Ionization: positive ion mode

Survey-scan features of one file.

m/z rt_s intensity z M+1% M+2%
1463.762 593 9.1e0 - - -
111.980 594 3.5e1 - - -
112.514 594 1.6e1 - - -
944.456 594 8.1e0 - - -
223.986 594 6.1e0 - - -
101.005 594 6.0e0 - - -
154.994 596 2.9e1 - - -
126.959 596 1.0e1 - - -
139.022 596 7.6e0 - - -
115.967 597 3.5e1 - - -
127.964 597 5.1e0 - - -
142.990 597 1.2e1 - - -
130.971 598 5.8e1 - - -
184.992 598 2.9e1 - - -
100.009 598 8.1e0 - - -
303.868 598 7.1e0 - - -
102.090 598 6.1e0 - - -
154.991 599 2.6e1 - - -
155.992 599 9.1e0 - - -
117.965 599 1.5e1 - - -
419.254 599 7.1e0 - - -
243.894 599 7.1e0 - - -
110.019 600 4.5e1 - - -
111.986 600 2.8e1 - - -
199.995 600 1.1e1 - - -
144.979 600 7.1e0 - - -
437.199 601 4.3e1 - - -
126.978 601 6.1e0 - - -
144.992 601 1.3e1 - - -
415.221 602 1.2e2 - - -
184.987 602 3.1e1 - - -
101.073 602 1.1e1 - - -
100.017 602 9.1e0 - - -
415.215 602 1.1e2 - - -
446.258 602 9.2e1 - - -
186.963 603 6.0e1 - - -
258.904 603 1.5e1 - - -
165.983 603 1.1e1 - - -
114.967 603 1.0e1 - - -
124.977 603 3.0e0 - - -
112.959 603 1.5e1 - - -
111.984 604 2.8e1 - - -
131.924 605 4.6e0 - - -
130.968 605 5.3e1 - - -
159.968 605 1.8e1 - - -
141.959 606 5.6e1 - - -
156.959 606 8.1e0 - - -
523.269 606 1.0e1 - - -
130.005 606 5.1e0 - - -
191.179 607 1.2e1 - - -
100.014 607 1.1e1 - - -
446.253 608 7.2e1 - - -
182.986 608 2.4e1 - - -
438.199 608 1.2e1 - - -
224.002 608 6.1e0 - - -
100.006 609 1.0e1 - - -
236.942 609 7.1e0 - - -
110.019 609 5.2e1 - - -
416.214 609 2.9e1 - - -
153.992 609 1.1e1 - - -
545.240 609 8.1e0 - - -
113.967 610 7.2e1 - - -
186.965 610 5.7e1 - - -
100.508 610 3.7e1 - - -
143.961 612 2.0e1 - - -
254.919 612 5.1e0 - - -
336.263 613 6.1e0 - - -
101.011 613 5.3e0 - - -
186.961 613 4.7e1 - - -
115.968 613 2.6e1 - - -
360.328 613 1.1e1 - - -
191.184 614 2.8e1 - - -
467.287 614 1.4e1 - - -
113.016 614 1.2e1 - - -
277.221 614 8.2e0 - - -
149.140 614 8.1e0 - - -
831.199 614 7.5e0 - - -
571.236 615 5.5e1 - - -
523.257 615 1.1e1 - - -
109.098 615 7.1e0 - - -
517.302 615 6.1e0 - - -
704.843 616 5.5e1 - - -
111.524 616 2.8e1 - - -
677.378 616 9.5e1 - - -
366.156 616 9.3e1 - - -
705.342 617 1.1e2 2 59 -
169.991 617 2.0e1 - - -
338.235 617 1.9e1 - - -
1407.586 617 1.4e1 - - -
269.188 617 1.4e1 - - -
498.316 617 7.9e1 - - -
1032.559 617 5.1e1 - - -
126.961 617 9.1e0 - - -
285.122 618 2.0e1 - - -
130.968 619 3.9e1 - - -
183.990 619 5.1e0 - - -
705.830 620 5.7e1 - - -
1375.741 620 1.5e1 - - -
795.183 620 1.0e1 - - -
144.982 620 8.1e0 - - -
114.971 621 1.1e1 - - -
158.970 621 1.2e2 - - -
184.993 621 2.5e1 - - -
145.956 621 1.3e1 - - -
156.991 622 1.4e1 - - -
149.133 622 7.1e0 - - -
368.146 622 7.3e1 - - -
139.987 622 3.5e1 - - -
184.982 622 2.2e1 - - -
660.372 623 8.7e1 - - -
1152.690 623 1.7e1 - - -
366.155 623 8.3e1 - - -
732.299 623 5.9e1 - - -
355.281 623 2.6e1 - - -
262.232 623 2.0e1 - - -
726.286 623 6.1e0 - - -
735.303 624 1.9e1 - - -
705.337 624 9.0e1 - - -
128.955 624 6.0e1 - - -
100.507 624 3.2e1 - - -
186.965 625 5.2e1 - - -
368.153 625 6.7e1 - - -
336.260 625 4.2e1 - - -
366.656 625 3.4e1 - - -
678.381 625 2.7e1 - - -
111.518 626 2.6e1 - - -
540.309 626 5.8e1 - - -
213.153 626 4.6e1 - - -
617.243 627 4.7e1 - - -
618.242 628 1.7e1 - - -
112.521 628 1.3e1 - - -
142.979 628 1.0e1 - - -
113.015 629 1.9e1 - - -
158.967 629 1.1e2 - - -
139.994 629 4.9e1 - - -
1034.550 629 1.3e1 - - -
114.974 629 1.0e1 - - -
135.122 630 7.6e0 - - -
337.257 630 2.3e1 - - -
113.012 631 1.1e1 - - -
781.305 631 9.8e0 - - -
696.389 632 3.1e1 - - -
336.264 632 2.9e1 - - -
112.969 633 1.5e1 - - -
367.152 633 7.3e1 - - -
258.894 633 1.3e1 - - -
184.078 633 1.3e1 - - -
165.984 633 1.0e1 - - -
143.966 634 3.6e1 - - -
111.522 634 2.6e1 - - -
617.254 635 2.8e1 - - -
275.193 635 1.0e1 - - -
492.257 635 4.1e1 - - -
112.020 636 7.6e1 - - -
102.087 636 7.1e0 - - -
141.000 636 2.0e1 - - -
240.099 636 1.3e1 - - -
113.017 637 1.9e1 - - -
112.017 638 9.3e1 - - -
1375.703 638 1.1e1 - - -
393.601 638 8.1e0 - - -
100.509 639 4.1e1 - - -
111.519 639 2.8e1 - - -
1152.689 639 1.3e1 - - -
102.091 639 6.1e0 - - -
115.967 640 3.4e1 - - -
112.518 640 1.9e1 - - -
172.982 640 1.8e1 - - -
126.970 640 1.5e1 - - -
367.156 640 7.0e1 - - -
241.885 641 2.7e1 - - -
261.228 641 8.3e1 - - -
100.511 642 3.7e1 - - -
492.270 642 3.5e1 - - -
111.522 642 3.0e1 - - -
468.315 643 2.7e1 - - -
114.971 643 1.3e1 - - -
112.528 643 1.1e1 - - -
112.017 644 1.0e2 - - -
617.265 644 5.4e1 - - -
336.253 644 2.8e1 - - -
126.961 644 1.1e1 - - -
432.213 644 8.1e0 - - -
171.992 645 8.1e0 - - -
254.913 645 7.1e0 - - -
540.302 646 3.7e1 - - -
154.991 646 2.2e1 - - -
653.204 646 5.1e0 - - -
141.967 646 8.5e1 - - -
186.966 646 5.1e1 - - -
125.990 647 4.1e0 - - -
153.985 648 1.0e1 - - -
651.230 648 9.1e0 - - -
541.300 649 9.3e0 - - -
112.514 649 1.3e1 - - -
144.987 650 7.1e0 - - -
110.021 651 3.9e1 - - -
110.527 651 6.3e0 - - -
145.959 651 1.4e1 - - -
617.279 652 4.7e1 - - -
241.897 652 3.1e1 - - -
111.520 653 2.5e1 - - -
111.983 653 2.5e1 - - -
520.275 653 4.8e1 - - -
154.994 653 2.4e1 - - -
140.964 653 1.1e1 - - -
128.956 655 5.8e1 - - -
100.509 655 3.3e1 - - -
111.524 655 3.1e1 - - -
143.964 656 4.0e1 - - -
142.970 657 8.9e0 - - -
113.017 657 2.4e1 - - -
125.987 657 6.1e0 - - -
278.227 658 9.5e1 - - -
113.967 658 7.7e1 - - -
139.992 658 5.8e1 - - -
101.068 658 8.8e0 - - -
1046.566 658 2.5e1 - - -
164.002 658 7.5e0 - - -
100.012 659 1.0e1 - - -
135.120 660 6.1e0 - - -
140.954 660 6.1e0 - - -
293.190 660 5.1e0 - - -
520.271 660 6.1e1 - - -
335.125 660 9.1e0 - - -
141.969 661 8.2e1 - - -
279.230 661 1.5e1 - - -
696.439 662 1.9e1 - - -
172.003 662 1.3e1 - - -
366.382 662 1.8e1 - - -
139.000 662 7.1e0 - - -
166.993 663 5.1e0 - - -
149.954 664 1.0e1 - - -
499.386 664 9.1e0 - - -
144.988 664 1.5e1 - - -
141.967 665 7.7e1 - - -
117.967 665 1.3e1 - - -
493.288 665 7.1e0 - - -
113.963 665 5.8e1 - - -
112.517 665 2.0e1 - - -
141.961 666 5.7e1 - - -
102.091 666 9.1e0 - - -
1018.532 666 6.1e0 - - -
101.076 666 1.5e1 - - -
275.869 666 4.1e0 - - -
128.957 667 5.6e1 - - -
303.909 667 6.1e0 - - -
186.965 667 5.0e1 - - -
701.375 668 3.3e1 - - -
112.016 669 1.1e2 - - -
186.968 669 4.6e1 - - -
338.288 669 2.8e1 - - -
182.975 669 2.7e1 - - -
140.965 669 9.7e0 - - -
126.975 669 8.7e0 - - -
696.419 670 1.6e1 - - -
494.320 671 2.4e1 - - -
339.304 671 1.1e1 - - -
254.914 671 1.1e1 - - -
141.001 671 2.2e1 - - -
621.268 671 9.6e0 - - -
125.976 671 7.1e0 - - -
110.019 672 4.2e1 - - -
115.970 673 3.2e1 - - -
523.132 673 1.2e1 - - -
452.238 673 7.7e1 - - -
523.579 673 1.8e1 - - -
452.250 674 8.3e1 - - -
100.508 674 3.7e1 - - -
114.077 674 9.6e0 - - -
184.995 674 3.7e1 - - -
289.630 675 1.6e1 - - -
520.038 675 1.1e1 - - -
143.964 675 3.1e1 - - -
595.293 675 1.6e1 - - -
1032.469 675 8.4e0 - - -
1046.567 676 3.5e1 - - -
241.887 676 1.2e1 - - -
558.175 677 8.3e1 - - -
471.177 677 4.3e1 - - -
600.159 677 2.0e1 - - -
100.015 677 1.0e1 - - -
480.311 678 7.9e1 - - -
498.312 678 3.2e1 - - -
982.554 678 7.9e1 - - -
569.226 678 3.5e1 - - -
548.821 678 1.6e1 - - -
117.968 678 1.2e1 - - -
335.264 679 1.0e2 - - -
560.359 679 2.2e1 - - -
452.248 679 7.7e1 - - -
528.249 679 7.1e1 - - -
511.266 680 4.8e1 - - -
539.325 680 4.2e1 - - -
1056.665 681 6.2e1 - - -
619.260 681 6.4e1 - - -
111.523 681 3.0e1 - - -
1024.596 682 5.7e1 - - -
1010.502 682 3.6e1 - - -
111.525 682 2.7e1 - - -
336.278 682 1.9e1 - - -
1025.631 682 2.9e1 - - -
620.271 682 2.9e1 - - -
1009.526 683 9.0e1 - - -
558.169 683 8.6e1 - - -
113.967 683 5.4e1 - - -
259.216 683 3.0e1 - - -
567.210 683 2.6e1 - - -
101.071 683 1.3e1 - - -
469.242 683 9.6e1 - - -
561.187 683 6.6e1 - - -
337.279 683 4.9e1 - - -
488.250 684 7.0e1 - - -
139.994 684 4.9e1 - - -
467.131 684 4.6e1 - - -
532.357 684 1.1e2 - - -
186.968 684 4.1e1 - - -
130.967 685 2.7e1 - - -
406.186 685 1.5e1 - - -
546.366 685 1.1e2 - - -
354.282 685 9.1e1 - - -
983.547 685 3.1e1 - - -
1065.464 685 1.7e1 - - -
1051.634 686 8.6e1 - - -
229.055 686 1.5e1 - - -
112.962 686 1.3e1 - - -
117.972 686 1.1e1 - - -
275.208 687 4.6e1 - - -
561.352 687 3.1e1 - - -
335.267 687 9.8e1 - - -
337.283 687 7.4e1 - - -
165.996 687 1.5e1 - - -
601.279 688 8.8e1 - - -
158.968 688 7.6e1 - - -
482.338 688 6.1e1 - - -
1056.612 688 3.6e1 - - -
141.002 688 2.3e1 - - -
156.998 688 1.2e1 - - -
542.331 688 1.0e2 - - -
636.210 688 4.7e1 - - -
500.280 688 4.3e1 - - -
140.997 688 2.0e1 - - -
633.215 689 9.2e1 - - -
632.193 689 7.3e1 - - -
111.523 689 3.2e1 - - -
115.965 689 2.6e1 - - -
184.989 690 3.5e1 - - -
601.263 690 8.2e1 - - -
165.988 690 1.3e1 - - -
366.369 691 2.8e1 - - -
113.013 691 1.9e1 - - -
396.330 691 1.2e1 - - -
141.965 691 5.8e1 - - -
561.285 692 6.4e1 - - -
240.101 692 1.5e1 - - -
603.278 692 2.1e1 - - -
569.225 693 4.1e1 - - -
275.209 693 3.8e1 - - -
186.976 693 3.4e1 - - -
573.252 693 2.2e1 - - -
598.283 693 7.1e0 - - -
546.360 693 7.5e1 - - -
115.969 693 3.2e1 - - -
243.220 693 3.1e1 - - -
992.609 693 2.5e1 - - -
262.239 693 2.3e1 - - -
229.145 694 1.7e1 - - -
354.281 694 1.2e2 - - -
578.220 694 2.4e1 - - -
410.205 694 1.1e1 - - -
104.103 694 7.4e0 - - -
337.278 695 7.7e1 - - -
481.295 695 1.8e1 - - -
601.265 696 7.1e1 - - -
110.021 696 4.7e1 - - -
186.970 696 4.5e1 - - -
287.628 696 2.2e1 - - -
138.987 696 7.1e0 - - -
633.212 696 9.6e1 - - -
452.247 696 5.9e1 - - -
1041.649 696 1.3e1 - - -
635.211 697 1.2e2 - - -
638.172 697 2.0e1 - - -
141.961 697 5.5e1 - - -
184.992 697 4.2e1 - - -
130.971 697 2.7e1 - - -
413.222 697 2.0e1 - - -
101.069 697 1.2e1 - - -
112.519 698 2.3e1 - - -
111.981 698 1.3e1 - - -
253.072 698 1.1e1 - - -
261.229 699 1.1e2 - - -
488.253 699 9.4e1 - - -
165.986 699 1.9e1 - - -
1019.550 699 8.1e0 - - -
243.214 700 2.7e1 - - -
117.954 700 1.1e1 - - -
1051.642 700 6.8e1 1 60 -
334.256 700 4.6e1 - - -
507.278 701 1.1e2 - - -
